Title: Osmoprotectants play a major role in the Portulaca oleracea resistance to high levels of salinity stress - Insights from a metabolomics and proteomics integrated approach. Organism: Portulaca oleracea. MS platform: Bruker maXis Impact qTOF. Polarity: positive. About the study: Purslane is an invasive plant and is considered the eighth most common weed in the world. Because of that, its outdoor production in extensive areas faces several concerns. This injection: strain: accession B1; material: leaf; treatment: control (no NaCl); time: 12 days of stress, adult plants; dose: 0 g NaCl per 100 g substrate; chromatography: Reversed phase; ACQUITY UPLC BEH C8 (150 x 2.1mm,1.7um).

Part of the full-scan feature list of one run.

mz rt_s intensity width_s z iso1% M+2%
565.404 86 2.5e3 7 1 51 -
601.423 86 1.6e4 9 1 40 12
583.415 86 5.6e3 5 1 61 29
600.418 87 1.8e4 9 - - -
731.435 87 3.3e3 4 1 46 -
623.406 87 2.4e3 9 - - -
726.477 88 2.0e3 4 - - -
375.268 88 1.9e3 3 - - -
784.475 90 2.1e3 4 1 38 -
310.913 90 1.9e3 46 - - -
639.382 91 2.5e3 9 - - -
510.355 94 2.8e3 5 1 30 -
824.550 95 2.9e3 5 1 74 -
829.505 96 3.8e3 5 1 54 -
786.491 97 2.1e3 5 1 71 -
294.939 97 3.3e3 58 - - -
518.369 99 8.7e3 4 1 40 9
441.321 99 4.7e3 4 1 39 -
381.298 99 3.7e3 6 1 37 -
813.512 99 3.3e3 4 1 55 22
501.342 99 2.8e3 4 1 35 -
523.323 99 2.7e3 4 1 45 -
353.267 100 3.2e3 5 1 28 -
601.424 102 3.2e4 9 1 46 12
600.418 102 1.8e4 6 - - -
304.260 102 2.6e3 4 - - -
811.496 104 2.6e3 5 1 54 -
955.569 104 2.2e3 4 - - -
934.640 104 2.8e3 4 1 75 -
856.523 105 2.0e3 4 1 56 -
762.491 105 4.2e3 4 1 53 -
639.381 105 3.6e3 9 - - -
804.538 105 2.2e3 5 1 55 93
321.207 106 2.9e3 4 1 29 -
469.329 108 2.7e3 116 - - -
909.536 112 2.3e3 5 1 81 42
381.298 115 4.7e3 5 - - -
310.311 117 2.3e3 5 - - -
939.548 119 4.8e3 5 1 77 48
584.423 119 5.8e3 6 - - -
585.429 120 6.6e3 7 1 36 -
710.475 121 3.8e3 5 1 51 -
740.522 121 2.0e3 5 1 50 -
413.267 124 2.1e4 6 1 29 7
429.241 124 1.2e4 5 1 34 17
391.285 126 2.5e4 5 1 30 9
834.539 126 4.7e3 5 1 62 28
743.485 127 2.9e3 5 1 57 -
760.512 127 2.5e3 5 1 53 -
1079.521 127 2.3e3 6 - - -
613.482 127 2.6e3 5 1 46 -
1095.544 128 3.2e3 6 1 69 33
975.544 128 3.9e4 5 1 61 27
1027.556 128 5.0e3 6 1 65 25
959.571 129 3.4e5 5 1 50 15
954.615 129 2.3e5 5 1 52 16
775.535 129 2.2e3 4 1 60 -
860.555 129 2.5e3 5 1 40 -
833.518 130 2.8e3 5 - - -
307.263 130 2.0e3 6 - - -
850.544 131 3.8e3 5 1 47 21
855.498 131 2.2e3 3 1 51 -
569.382 131 3.8e3 21 - - -
585.356 132 6.3e3 20 - - -
717.446 134 2.0e3 5 - - -
586.359 134 2.3e3 20 - - -
294.939 135 2.9e3 19 - - -
712.491 135 5.8e3 6 1 57 -
762.529 136 2.6e3 7 - - -
745.501 136 1.9e3 7 1 48 -
742.538 137 2.2e3 5 1 47 -
675.677 139 2.4e3 5 1 50 -
338.343 139 1.1e5 5 1 24 3
360.324 139 2.6e4 5 1 22 4
376.298 139 1.1e4 5 1 22 9
321.315 139 5.8e3 6 1 34 -
551.425 143 3.8e4 8 1 46 14
977.560 143 3.5e3 5 1 68 -
961.586 144 2.8e4 6 1 60 22
956.630 144 2.2e4 5 1 59 25
568.428 144 4.4e4 8 1 51 16
460.364 144 2.1e3 6 - - -
288.922 146 2.7e3 21 - - -
852.560 146 2.8e3 6 1 48 -
331.261 146 2.4e3 5 - - -
457.266 147 2.2e3 10 - - -
309.279 147 5.1e3 5 1 27 -
835.534 147 2.0e3 6 - - -
419.316 148 3.1e3 17 - - -
441.298 148 2.5e3 7 - - -
736.491 148 6.1e3 5 1 47 16
688.491 149 4.3e3 8 1 54 -
778.538 149 8.8e4 6 1 42 14
489.806 151 2.9e3 2 - - -
925.532 151 2.8e3 7 1 75 50
801.526 152 2.8e3 10 - - -
764.544 153 2.4e3 5 1 60 -
797.519 153 3.6e5 7 1 46 11
813.492 153 8.0e4 8 1 54 23
812.556 153 7.3e3 5 - - -
714.507 153 6.8e3 7 1 55 15
866.508 153 3.3e3 7 - - -
817.502 153 2.6e3 8 1 40 -
933.491 154 3.3e3 7 1 62 23
859.488 154 2.5e3 6 1 44 -
881.475 154 2.0e3 6 1 48 -
775.536 154 1.1e4 5 1 49 18
335.259 154 6.2e3 5 1 34 -
1567.092 154 4.1e3 4 1 113 61
307.300 154 2.0e3 7 - - -
792.564 155 7.3e5 5 1 46 11
613.483 155 5.2e4 5 1 46 11
1572.047 155 2.4e4 5 1 100 53
816.497 155 6.0e3 8 - - -
865.504 155 5.9e3 7 - - -
793.273 155 3.3e3 4 1 44 -
1588.021 155 2.5e3 5 1 117 73
595.472 155 2.2e3 6 1 60 -
798.233 155 1.9e3 5 - - -
738.529 155 7.7e3 6 1 50 18
445.368 156 3.5e4 5 1 33 -
549.488 156 1.1e4 6 1 38 12
721.502 156 1.1e4 6 1 42 12
917.467 156 2.2e3 7 - - -
485.360 157 6.7e3 7 1 37 -
743.483 157 3.2e3 7 1 55 -
501.335 158 3.2e3 4 1 52 -
838.573 158 2.5e3 6 1 56 -
932.630 159 1.5e4 6 1 57 22
575.503 159 2.3e3 10 - - -
937.586 160 2.3e4 5 1 51 19
747.517 160 2.2e3 7 - - -
415.358 160 3.3e3 7 - - -
953.560 160 2.5e3 5 1 59 34
764.543 161 2.6e3 6 - - -
754.538 162 2.3e3 8 1 54 -
963.601 163 1.1e4 7 1 62 25
958.646 163 8.7e3 6 1 58 -
568.428 164 3.4e4 6 1 45 13
469.329 164 2.4e3 23 - - -
489.806 164 1.9e3 7 - - -
485.303 165 2.2e3 16 - - -
960.653 165 1.9e3 8 - - -
613.387 165 3.9e3 6 1 46 22
395.367 165 3.6e3 6 - - -
585.412 166 8.7e3 7 1 41 12
597.412 166 4.4e3 9 1 57 -
383.367 166 7.7e3 6 1 34 -
738.506 167 1.2e4 6 1 56 -
601.387 167 6.4e3 7 1 55 23
580.457 167 2.4e3 7 1 44 -
285.279 167 2.5e3 6 - - -
760.489 167 2.2e3 6 1 63 -
690.506 168 3.8e3 6 1 42 -
724.520 168 3.7e3 6 1 29 -
780.554 170 1.4e5 7 1 46 14
802.537 170 8.2e3 11 1 54 19
551.504 170 7.6e3 6 1 42 12
740.542 170 5.0e3 6 1 50 39
745.498 170 3.0e3 7 1 47 -
723.516 170 6.5e3 7 - - -
1194.818 170 5.0e3 6 1 69 29
311.295 172 3.1e3 6 - - -
818.511 173 3.9e3 10 - - -
766.558 174 3.8e3 7 - - -
797.586 174 4.0e3 7 1 26 -
716.522 174 3.4e3 8 - - -
445.368 175 8.5e3 8 - - -
615.498 175 7.6e3 6 1 52 14
577.519 175 3.2e3 7 1 34 -
749.533 175 3.1e3 6 1 57 -
771.514 175 2.0e3 6 - - -
799.533 176 1.3e5 6 1 45 13
794.578 176 8.4e4 6 1 49 16
815.506 176 4.6e4 7 1 51 23
867.519 176 2.2e3 7 - - -
777.550 176 2.1e3 6 - - -
446.371 177 3.2e3 8 - - -
667.415 179 2.6e3 7 - - -
397.383 180 5.1e4 7 1 32 7
594.473 180 1.8e4 7 1 50 12
599.428 181 4.8e4 7 1 43 10
939.601 181 1.7e4 6 1 57 23
934.646 181 1.1e4 7 1 64 23
1175.867 181 7.4e3 5 1 80 45
615.402 181 2.8e4 7 1 37 15
955.575 181 2.5e3 6 1 59 -
1045.804 182 2.7e3 4 1 96 -
429.373 185 7.4e4 7 1 36 -
469.365 185 2.9e4 6 1 35 7
485.339 185 1.4e4 7 1 38 14
447.380 185 2.3e3 14 1 45 -
915.740 186 4.3e3 5 1 60 30
714.506 187 1.6e4 7 1 44 -
736.487 187 2.6e3 7 - - -
758.470 188 2.0e3 5 1 61 -
445.368 188 9.3e3 9 1 34 -
453.335 190 3.2e3 7 - - -
501.333 190 2.5e3 9 1 47 -
846.522 190 2.4e3 8 1 70 -
